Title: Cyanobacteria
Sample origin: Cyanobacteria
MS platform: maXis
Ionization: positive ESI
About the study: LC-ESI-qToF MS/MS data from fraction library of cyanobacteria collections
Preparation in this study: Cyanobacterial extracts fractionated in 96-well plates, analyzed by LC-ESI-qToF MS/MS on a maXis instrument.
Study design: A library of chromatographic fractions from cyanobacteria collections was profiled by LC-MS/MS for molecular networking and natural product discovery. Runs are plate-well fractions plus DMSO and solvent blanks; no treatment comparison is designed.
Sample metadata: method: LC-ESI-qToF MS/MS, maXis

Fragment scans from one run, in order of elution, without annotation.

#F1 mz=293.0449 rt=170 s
Peak m/z;RelativeIntensity %
291.0128;100
275.9906;30
277.9872;21
160.1337;16
291.1916;10
169.0727;8
217.0491;7
278.9926;6
291.1195;6
173.9660;5
180.9861;5
131.0514;5
191.9972;4
132.9790;4

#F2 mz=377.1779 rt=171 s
Peak m/z;RelativeIntensity %
375.2178;100
341.1559;68
263.1035;46
288.0093;46
347.6517;44
107.0528;43
209.1552;43
298.3509;43
299.1077;43
333.2014;42
230.9019;41
290.9382;41
306.9518;41
322.8521;40

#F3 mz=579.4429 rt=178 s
Peak m/z;RelativeIntensity %
114.1263;100
355.2532;42
208.0934;33
356.2687;32
207.1130;24
440.3438;23
504.2592;23
115.1285;22
116.1327;22
452.3122;22
214.9097;21
355.1903;21
325.1667;20
494.5260;20

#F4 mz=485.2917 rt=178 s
Peak m/z;RelativeIntensity %
413.2663;100
466.3136;93
430.2956;85
332.3386;80
338.2639;79
483.2154;75
233.0807;72
483.2801;71
479.3451;69
375.1349;68
329.2367;67
283.0752;64
360.1433;64
169.1072;63

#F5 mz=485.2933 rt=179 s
Peak m/z;RelativeIntensity %
413.2742;100
431.3016;89
470.2901;71
466.3146;60
407.0225;57
343.9022;53
183.0748;52
432.2962;52
189.0576;48
198.0134;48
482.2516;48
311.0992;47
371.7086;47
401.0741;47

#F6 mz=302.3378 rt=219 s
Peak m/z;RelativeIntensity %
228.2313;100
229.2352;13
156.1761;6
225.1476;4
147.9563;4
100.0670;4
268.2291;4
162.9971;4
285.2135;3
229.0403;3
245.1192;3
113.0591;3
252.9105;3
285.0657;3

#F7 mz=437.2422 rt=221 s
Peak m/z;RelativeIntensity %
229.1457;100
365.9009;97
326.8808;95
435.2241;90
302.9270;86
298.9327;78
341.8877;78
356.9645;76
435.2822;75
158.9295;73
357.0133;73
261.9303;71
351.9475;71
403.0829;71

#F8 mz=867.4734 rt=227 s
Peak m/z;RelativeIntensity %
453.1665;100
454.1723;26
455.1732;19
294.9456;8
556.7871;8
437.2010;7
429.6535;7
774.7752;7
805.1011;7
402.1722;7
657.3629;7
439.1978;6
449.4164;6
456.2005;6

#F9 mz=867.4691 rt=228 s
Peak m/z;RelativeIntensity %
453.1666;100
454.1689;39
455.1669;20
456.1726;6
437.1942;5
454.1032;3
402.1364;3
413.2872;3
385.2565;2
451.4861;2
452.7980;2
817.2672;2
817.6178;2
443.9067;2

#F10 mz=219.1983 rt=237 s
Peak m/z;RelativeIntensity %
217.1055;100
203.1477;75
162.9773;62
134.9756;46
191.1545;44
197.9726;42
160.1009;41
210.9786;41
200.0329;40
122.0555;38
101.9489;36
203.9982;36
176.9505;32
200.9205;32

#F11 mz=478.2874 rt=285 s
Peak m/z;RelativeIntensity %
448.7284;100
476.3229;97
279.2352;78
441.2851;77
167.0642;75
308.8924;75
263.9337;73
291.9336;72
331.7955;72
329.2701;69
398.9137;69
335.2446;67
424.2292;67
252.1604;66

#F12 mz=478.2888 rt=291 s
Peak m/z;RelativeIntensity %
183.0615;100
414.1038;98
265.2510;91
267.0236;91
428.1646;91
345.6874;88
443.2415;88
382.3392;86
437.9590;86
440.9920;86
475.7275;86
388.1515;84
432.2346;84
300.1649;82

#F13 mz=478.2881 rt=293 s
Peak m/z;RelativeIntensity %
350.8991;100
387.1792;100
340.8935;98
432.5319;95
476.0655;95
322.8906;84
423.0116;84
322.9549;83
395.7630;83
476.5358;83
392.1464;81
136.0740;79
144.0934;78
372.9604;78

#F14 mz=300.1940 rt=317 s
Peak m/z;RelativeIntensity %
257.2473;100
266.0877;78
228.2360;67
272.2455;66
229.8594;62
283.8462;62
257.1459;61
269.1382;58
163.0702;56
150.0838;54
220.9412;54
268.1369;54
173.1298;53
215.9118;52

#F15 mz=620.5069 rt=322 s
Peak m/z;RelativeIntensity %
447.7635;100
189.0471;84
488.3861;84
177.1037;82
277.2178;82
486.8743;80
164.1141;75
376.8918;75
567.2887;75
227.9448;73
374.9124;73
541.8748;73
168.1102;71
370.9578;71

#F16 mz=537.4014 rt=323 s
Peak m/z;RelativeIntensity %
439.9348;100
394.4141;93
490.8437;93
227.1278;90
325.8763;89
433.8367;89
161.0458;85
235.1148;84
184.1102;82
341.2169;80
469.1693;80
259.1153;79
507.8204;77
433.1282;74

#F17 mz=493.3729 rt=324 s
Peak m/z;RelativeIntensity %
288.9131;100
105.0380;74
248.8962;65
312.2091;65
378.8249;60
426.8922;60
334.9230;59
447.1770;59
127.0406;54
142.0557;54
232.0851;54
424.9085;52
296.0376;51
383.1508;49

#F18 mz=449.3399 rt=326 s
Peak m/z;RelativeIntensity %
338.2639;100
319.1536;98
337.1703;94
339.9753;87
226.9507;79
323.2337;76
324.0179;76
370.8609;76
170.9210;73
156.0840;65
358.8980;65
439.1960;64
401.1495;62
384.1541;60

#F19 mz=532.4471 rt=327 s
Peak m/z;RelativeIntensity %
453.1431;100
233.1899;98
516.3658;96
392.7673;93
149.0953;91
420.1957;85
239.1629;83
271.1526;76
305.1254;76
352.8647;76
491.1414;76
198.0972;74
388.8606;74
98.9072;70

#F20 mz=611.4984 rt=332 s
Peak m/z;RelativeIntensity %
317.2084;100
318.2088;24
319.2196;13
572.5474;11
544.2811;9
255.2126;7
372.8802;7
324.8409;6
421.9486;6
566.0705;5
318.1736;5
485.8600;5
553.1103;5
488.1437;5

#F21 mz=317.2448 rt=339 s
Peak m/z;RelativeIntensity %
315.2227;100
243.9391;44
155.0666;39
300.9654;38
244.1287;36
263.9335;36
271.9076;36
219.9043;34
205.0652;33
211.0618;33
233.1237;32
291.9062;32
207.1280;31
215.0385;31

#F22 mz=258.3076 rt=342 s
Peak m/z;RelativeIntensity %
256.2608;100
256.2972;64
212.0225;48
223.1890;48
256.1160;47
101.0844;46
170.1233;44
205.0450;43
217.1562;43
195.1478;42
217.0155;41
134.0687;38
178.9860;37
243.1060;37

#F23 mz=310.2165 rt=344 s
Peak m/z;RelativeIntensity %
188.0357;100
275.1462;94
230.9197;86
308.1754;81
234.0543;80
249.2170;78
253.1438;73
226.9511;72
308.2976;72
195.0229;70
270.7241;70
238.0506;69
183.1045;67
189.0331;63

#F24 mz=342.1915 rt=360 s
Peak m/z;RelativeIntensity %
277.0784;100
300.9249;100
323.0280;88
318.9455;77
298.9156;73
327.2013;73
294.2101;68
299.1651;68
340.1753;68
289.9553;67
293.2040;67
312.0631;67
250.9363;65
186.9301;63

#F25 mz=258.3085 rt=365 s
Peak m/z;RelativeIntensity %
256.2987;100
256.2589;74
123.1127;25
227.0443;24
139.0433;23
252.1193;22
252.7296;22
189.1683;20
212.9890;19
214.0359;19
177.1699;18
217.1186;18
205.0113;17
230.1586;17

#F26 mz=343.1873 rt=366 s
Peak m/z;RelativeIntensity %
301.1417;100
313.1531;45
310.9418;44
219.9723;34
282.0489;32
341.2737;29
202.0669;28
170.0821;28
147.0809;27
287.1992;27
178.0716;26
228.9584;26
250.9104;26
317.1665;26

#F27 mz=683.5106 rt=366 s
Peak m/z;RelativeIntensity %
407.9392;100
445.3159;98
158.9618;94
628.8591;87
565.3184;85
597.3368;81
262.9259;78
681.3233;78
387.8617;76
361.1193;74
216.0436;72
243.9361;72
302.1371;70
486.9093;70

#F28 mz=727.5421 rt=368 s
Peak m/z;RelativeIntensity %
226.9509;100
723.5152;94
216.9190;87
407.3040;84
654.3595;84
393.2693;79
623.7585;79
433.1328;78
447.9062;78
439.1593;75
667.9094;73
453.1776;71
624.7679;71
664.7706;71

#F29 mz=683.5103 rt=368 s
Peak m/z;RelativeIntensity %
343.1451;100
347.1616;99
263.0903;74
471.8678;74
351.0063;71
614.0892;67
681.3799;67
168.1100;65
653.6877;64
199.1129;62
230.1160;62
579.5353;61
681.2137;61
419.2182;59

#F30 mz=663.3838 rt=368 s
Peak m/z;RelativeIntensity %
343.1480;100
344.1499;22
247.2023;16
363.0806;11
320.8665;11
397.2495;10
156.1310;9
163.1033;9
187.0111;9
561.0909;9
133.9836;8
291.2324;8
357.2041;8
345.1366;8

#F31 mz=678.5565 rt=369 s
Peak m/z;RelativeIntensity %
310.2015;100
343.1493;95
135.0523;83
335.1131;78
584.7258;78
361.2277;76
225.9269;74
267.1212;71
322.1690;71
337.8546;71
359.1212;69
557.4059;69
301.1414;67
317.2017;67

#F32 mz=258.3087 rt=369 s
Peak m/z;RelativeIntensity %
256.2960;100
256.2634;41
256.1316;28
237.0317;28
212.2077;24
213.0144;23
138.0238;23
199.9529;23
189.1604;22
215.9786;22
216.0049;22
146.1262;21
195.9044;21
168.8199;20

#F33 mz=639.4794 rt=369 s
Peak m/z;RelativeIntensity %
558.8244;100
273.1520;87
497.4774;86
345.1724;84
330.9105;81
562.9626;81
127.0338;78
636.4506;78
351.8897;76
437.8747;71
285.0943;67
596.3358;67
407.4236;63
593.1084;63

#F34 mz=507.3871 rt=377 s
Peak m/z;RelativeIntensity %
421.2252;100
356.9144;62
215.0919;48
243.1283;47
155.0771;44
492.4753;44
111.0408;43
387.1796;42
466.9738;41
494.7878;41
158.0521;40
336.0426;39
377.0807;39
434.8076;37

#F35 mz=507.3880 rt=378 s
Peak m/z;RelativeIntensity %
421.2189;100
287.1620;80
171.0685;68
429.2073;65
429.3104;63
127.0364;61
344.0651;61
243.9426;59
253.9648;59
264.9239;58
430.7342;58
112.0474;57
392.9380;57
462.7350;57

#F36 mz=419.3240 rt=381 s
Peak m/z;RelativeIntensity %
350.8871;100
378.8994;70
322.2799;56
226.9512;53
285.1656;53
359.2269;52
396.8770;52
129.9895;51
314.6585;51
249.1481;49
113.1516;48
257.1525;48
343.2018;48
354.9735;48

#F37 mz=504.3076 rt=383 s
Peak m/z;RelativeIntensity %
381.1917;100
200.0770;47
419.0343;45
420.1798;38
502.2834;37
485.3383;36
368.1221;35
361.2017;33
258.8623;31
371.1562;31
142.0558;30
241.0133;30
326.1063;29
359.2114;29

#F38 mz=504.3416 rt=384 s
Peak m/z;RelativeIntensity %
485.3425;100
504.3491;64
359.1999;61
282.9216;50
292.2325;50
488.2007;49
224.9050;47
487.8886;47
502.3626;46
171.0560;45
453.9917;45
297.9725;43
323.8607;42
478.9623;42

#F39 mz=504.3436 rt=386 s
Peak m/z;RelativeIntensity %
379.1611;100
462.9918;66
171.0567;63
492.8202;62
425.1065;58
371.1530;57
502.3437;55
222.0995;52
485.3369;52
368.0616;49
486.9355;48
156.0819;47
331.2155;47
390.8381;47

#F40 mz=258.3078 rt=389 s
Peak m/z;RelativeIntensity %
256.3037;100
240.2619;99
189.1670;85
245.0932;80
190.0741;77
256.2615;77
122.0570;73
174.0286;73
219.0990;73
234.0601;68
95.0699;66
135.1123;66
188.0956;65
188.9810;63

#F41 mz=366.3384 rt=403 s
Peak m/z;RelativeIntensity %
341.2014;100
323.1964;78
270.3153;69
364.1911;69
310.1778;59
147.9997;57
223.1571;56
261.1674;54
312.3723;53
321.0528;53
247.1610;49
287.1222;49
322.2235;49
363.1891;49

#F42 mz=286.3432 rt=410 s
Peak m/z;RelativeIntensity %
220.9335;100
242.2484;61
284.3299;61
216.0556;60
214.1030;57
229.0972;55
268.3050;54
284.1722;54
229.0430;49
169.9396;48
243.1661;46
267.9420;45
185.1248;43
248.8407;43

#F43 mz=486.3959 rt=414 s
Peak m/z;RelativeIntensity %
418.8795;100
420.1853;85
271.1604;82
469.3165;82
219.1174;79
332.3072;79
422.1620;77
357.1869;75
365.1434;75
109.0637;74
372.8002;74
442.2099;74
453.8019;74
153.0512;72

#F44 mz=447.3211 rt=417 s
Peak m/z;RelativeIntensity %
368.0949;100
366.0970;85
243.9339;80
331.9236;70
335.1382;64
154.0603;61
214.0745;61
310.2591;61
395.2271;58
380.9219;55
434.3534;53
215.0919;52
404.8315;52
428.1689;52

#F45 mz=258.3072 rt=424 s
Peak m/z;RelativeIntensity %
256.2645;100
226.9732;67
219.0970;66
238.0928;56
117.0876;52
238.0119;52
215.0395;50
240.2663;49
97.0268;48
197.0274;48
256.1606;48
168.1418;47
214.9169;47
129.9039;44

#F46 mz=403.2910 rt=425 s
Peak m/z;RelativeIntensity %
401.2759;100
343.2253;62
363.0632;62
201.1662;58
264.9281;58
289.1800;58
157.0586;56
323.2358;56
255.2200;55
285.8494;55
351.3322;54
140.0381;52
159.1104;52
173.1276;52

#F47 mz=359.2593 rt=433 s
Peak m/z;RelativeIntensity %
357.2378;100
288.9227;80
185.0816;56
204.0865;54
357.1713;53
132.9953;50
131.0835;49
292.3456;45
169.1053;44
215.1411;44
220.9270;43
284.3033;43
302.3072;43
226.9553;42

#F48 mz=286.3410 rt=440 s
Peak m/z;RelativeIntensity %
284.3263;100
268.2948;33
220.9340;27
169.1965;27
143.1095;22
248.2550;21
252.2027;21
196.0844;21
46.0337;19
149.0115;19
255.1855;19
139.1049;19
201.1891;19
217.2105;18

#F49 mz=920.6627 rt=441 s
Peak m/z;RelativeIntensity %
591.2374;100
677.9727;66
423.1497;62
218.0620;59
529.7940;56
785.7809;55
430.9141;54
523.2729;54
797.7743;54
829.1674;52
392.3052;51
737.6594;51
743.7256;51
218.9180;50

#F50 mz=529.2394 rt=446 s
Peak m/z;RelativeIntensity %
286.0305;100
172.1134;74
116.0529;73
288.9268;60
519.1340;55
319.1596;50
288.0378;48
526.3163;48
268.0229;47
379.1573;47
290.9260;46
527.3325;46
324.9094;45
484.3288;45

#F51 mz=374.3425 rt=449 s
Peak m/z;RelativeIntensity %
276.1684;100
372.1679;70
267.2264;66
158.9627;57
305.2247;56
372.2542;53
202.0959;52
365.0605;52
216.1029;51
288.9194;50
154.0627;49
218.0910;49
137.0375;46
258.1568;44

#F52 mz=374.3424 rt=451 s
Peak m/z;RelativeIntensity %
258.1583;100
343.2209;83
372.1619;75
332.1198;57
161.0773;55
178.8994;53
187.0367;53
196.9045;51
335.2025;49
340.2458;48
348.1507;48
369.6651;48
263.1241;47
344.2221;47

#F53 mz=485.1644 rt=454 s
Peak m/z;RelativeIntensity %
418.8817;100
419.1873;84
235.1504;74
483.2863;73
173.1335;67
372.2031;67
288.9158;62
226.9470;60
352.7374;60
380.8454;60
482.2923;60
482.8141;59
406.0028;56
444.8654;56

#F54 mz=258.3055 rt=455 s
Peak m/z;RelativeIntensity %
149.0652;100
178.9449;89
163.9366;88
153.0914;84
184.8794;84
226.1559;82
246.2150;82
256.2903;82
150.1313;79
190.1690;79
242.0824;79
184.9795;77
240.2620;75
140.9609;73

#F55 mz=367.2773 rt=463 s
Peak m/z;RelativeIntensity %
325.2155;100
172.1143;24
365.1559;17
326.2182;17
345.2267;17
328.2273;15
157.1410;13
133.0415;13
152.9877;12
365.1275;12
273.0159;11
211.9455;11
246.8613;11
306.0251;11

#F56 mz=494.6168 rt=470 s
Peak m/z;RelativeIntensity %
226.9492;100
288.9197;42
430.9050;26
135.0485;25
222.9350;24
435.4953;17
220.9308;17
424.9128;17
158.9651;16
487.7289;16
433.1189;15
292.9322;14
491.7778;14
140.9654;14

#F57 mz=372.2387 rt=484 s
Peak m/z;RelativeIntensity %
369.2932;100
370.2652;76
362.8573;72
369.2588;71
93.1137;67
309.9878;67
370.3058;62
271.8582;61
309.2805;61
268.2534;59
331.1033;59
167.1020;57
216.8922;56
137.0525;53

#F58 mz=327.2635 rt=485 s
Peak m/z;RelativeIntensity %
286.3116;100
325.2329;94
287.3265;87
325.2676;72
325.1904;71
249.1535;68
265.8996;63
265.9670;59
286.0056;59
171.1129;58
219.9092;58
244.9214;58
199.7640;56
172.1741;54

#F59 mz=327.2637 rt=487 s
Peak m/z;RelativeIntensity %
325.2698;100
325.1677;73
158.9502;70
285.2784;70
286.1867;70
279.8989;66
232.9307;64
287.3114;64
284.8382;62
310.0424;62
325.3223;61
153.0618;60
205.9652;60
286.3176;60

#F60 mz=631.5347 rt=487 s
Peak m/z;RelativeIntensity %
327.2285;100
345.2382;32
328.2296;23
346.2410;8
288.9207;7
333.2416;5
424.8979;5
430.9096;4
220.9369;4
117.1546;3
362.9213;3
325.3044;3
158.9000;3
330.2332;3
